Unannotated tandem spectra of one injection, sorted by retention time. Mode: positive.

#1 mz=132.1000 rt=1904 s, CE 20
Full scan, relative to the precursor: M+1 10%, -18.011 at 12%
* 86.097,1000

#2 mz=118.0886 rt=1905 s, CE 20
* 72.081,1000

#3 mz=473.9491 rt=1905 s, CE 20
* 473.962,1000

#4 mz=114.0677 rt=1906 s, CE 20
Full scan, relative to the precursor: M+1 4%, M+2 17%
* 114.066,1000
* 70.066,697

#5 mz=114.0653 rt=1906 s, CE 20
* 114.066,1000
* 70.065,816

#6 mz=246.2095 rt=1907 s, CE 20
* 246.206,1000

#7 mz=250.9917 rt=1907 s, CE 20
* 223.976,1000
* 241.987,878
* 196.965,519

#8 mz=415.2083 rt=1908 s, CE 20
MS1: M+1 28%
* 119.085,1000

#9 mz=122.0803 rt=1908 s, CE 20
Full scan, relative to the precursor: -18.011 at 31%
* 122.096,1000

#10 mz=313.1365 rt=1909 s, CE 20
* 91.054,1000
* 297.277,352
* 149.023,324

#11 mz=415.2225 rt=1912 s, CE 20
* 119.085,1000

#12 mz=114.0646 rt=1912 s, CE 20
* 70.065,1000
* 114.067,541

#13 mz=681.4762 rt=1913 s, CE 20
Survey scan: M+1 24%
* 663.454,1000
* 664.457,423
* 607.386,199
* 665.464,107

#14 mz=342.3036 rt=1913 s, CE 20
* 325.310,1000

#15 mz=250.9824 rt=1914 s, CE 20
* 223.975,1000
* 241.986,820
* 196.966,712
* 250.985,410

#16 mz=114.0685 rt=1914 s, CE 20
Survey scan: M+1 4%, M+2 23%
* 114.066,1000
* 70.065,695

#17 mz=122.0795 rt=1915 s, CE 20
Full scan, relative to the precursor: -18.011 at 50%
* 122.097,1000

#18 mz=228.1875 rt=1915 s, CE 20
* 95.086,1000
* 81.070,535
* 109.100,521
* 83.085,476

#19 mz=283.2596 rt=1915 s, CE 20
* 99.081,1000

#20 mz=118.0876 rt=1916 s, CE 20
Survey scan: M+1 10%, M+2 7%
* 72.081,1000

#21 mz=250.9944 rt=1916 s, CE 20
* 223.975,1000
* 241.986,667
* 196.965,623

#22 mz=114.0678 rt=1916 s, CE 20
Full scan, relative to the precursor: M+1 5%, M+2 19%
* 70.065,1000
* 114.067,990

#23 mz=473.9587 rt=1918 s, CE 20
* 473.954,1000
* 464.957,616

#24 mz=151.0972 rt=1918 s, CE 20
* 150.092,1000

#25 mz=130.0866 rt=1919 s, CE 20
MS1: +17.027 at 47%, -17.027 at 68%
* 86.097,1000

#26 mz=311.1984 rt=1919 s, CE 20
* 91.054,1000
* 95.085,419
* 311.198,419

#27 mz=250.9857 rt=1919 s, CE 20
* 223.976,1000
* 241.987,692
* 250.985,581
* 196.965,410

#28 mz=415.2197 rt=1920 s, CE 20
* 119.085,1000

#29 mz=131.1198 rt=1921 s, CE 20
* 86.097,1000
* 89.071,224
* 131.119,204

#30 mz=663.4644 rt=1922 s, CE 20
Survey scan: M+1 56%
* 663.451,1000

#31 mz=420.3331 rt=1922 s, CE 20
* 171.137,1000

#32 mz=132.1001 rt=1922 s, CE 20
* 86.097,1000

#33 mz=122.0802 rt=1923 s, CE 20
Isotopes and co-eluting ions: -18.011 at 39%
* 122.096,1000

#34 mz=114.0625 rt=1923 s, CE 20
* 70.066,1000
* 114.066,977

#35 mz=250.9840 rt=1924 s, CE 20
* 241.987,1000
* 223.977,839
* 196.965,587
* 250.987,538

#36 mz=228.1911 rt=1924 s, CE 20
* 95.086,1000
* 109.101,798
* 83.086,608
* 67.054,603
* 81.069,558

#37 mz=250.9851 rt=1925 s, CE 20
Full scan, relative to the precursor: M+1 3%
* 223.976,1000
* 241.987,938
* 196.964,725
* 250.986,584

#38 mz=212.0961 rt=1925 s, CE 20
* 212.095,1000

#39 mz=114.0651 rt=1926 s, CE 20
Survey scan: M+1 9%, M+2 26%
* 114.067,1000
* 70.065,833

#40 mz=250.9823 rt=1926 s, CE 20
* 223.976,1000
* 241.987,886
* 196.964,570

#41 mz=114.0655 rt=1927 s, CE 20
* 114.067,1000
* 70.065,976

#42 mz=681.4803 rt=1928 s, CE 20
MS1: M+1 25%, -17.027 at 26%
* 663.454,1000
* 664.456,435
* 607.394,236
* 665.463,133

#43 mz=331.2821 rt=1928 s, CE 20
* 91.054,1000
* 149.022,765

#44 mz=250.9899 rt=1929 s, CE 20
* 223.977,1000
* 241.988,826
* 196.966,638
* 250.988,435

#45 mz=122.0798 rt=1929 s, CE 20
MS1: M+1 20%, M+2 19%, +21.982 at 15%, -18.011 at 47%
* 122.097,1000

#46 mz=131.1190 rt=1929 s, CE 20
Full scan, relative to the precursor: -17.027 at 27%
* 86.097,1000

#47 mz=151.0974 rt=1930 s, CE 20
* 150.092,1000

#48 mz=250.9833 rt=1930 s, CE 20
* 223.977,1000
* 241.987,747
* 196.965,636

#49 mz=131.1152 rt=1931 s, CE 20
* 86.097,1000
* 89.071,215

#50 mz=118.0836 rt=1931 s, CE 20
* 72.081,1000
* 70.066,172

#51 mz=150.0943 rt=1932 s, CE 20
* 150.091,1000

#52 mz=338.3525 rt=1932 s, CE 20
* 90.054,1000

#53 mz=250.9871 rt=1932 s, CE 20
* 223.975,1000
* 241.988,650
* 196.966,374
* 250.987,331

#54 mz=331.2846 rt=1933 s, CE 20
* 91.054,1000
* 149.022,513

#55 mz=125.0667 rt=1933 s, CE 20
* 125.071,1000

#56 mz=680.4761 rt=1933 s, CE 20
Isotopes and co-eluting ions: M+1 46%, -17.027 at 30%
* 663.453,1000
* 664.458,459
* 607.392,223
* 665.457,113

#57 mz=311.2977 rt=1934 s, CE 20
* 91.054,1000
* 95.085,330
* 149.023,295
* 297.282,279

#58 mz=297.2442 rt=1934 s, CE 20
* 95.084,1000

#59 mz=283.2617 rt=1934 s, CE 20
* 282.100,1000

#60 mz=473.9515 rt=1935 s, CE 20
* 473.959,1000

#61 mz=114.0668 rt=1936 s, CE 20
* 114.065,1000
* 70.066,787

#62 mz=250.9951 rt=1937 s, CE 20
* 223.975,1000
* 241.986,700
* 196.965,477

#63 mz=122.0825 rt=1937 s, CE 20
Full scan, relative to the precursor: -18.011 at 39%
* 122.096,1000

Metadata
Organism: Homo sapiens
Instrument: Bruker Impact II QqTOF
Sample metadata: material: serum; clinical group: compensated NAFLD-related cirrhosis; method: HILIC; SeQuant ZIC-pHILIC Column; Bruker Impact II QqTOF; chromatography: HILIC; SeQuant ZIC-pHILIC Column
Project: Cirrhosis-related metabolomics study
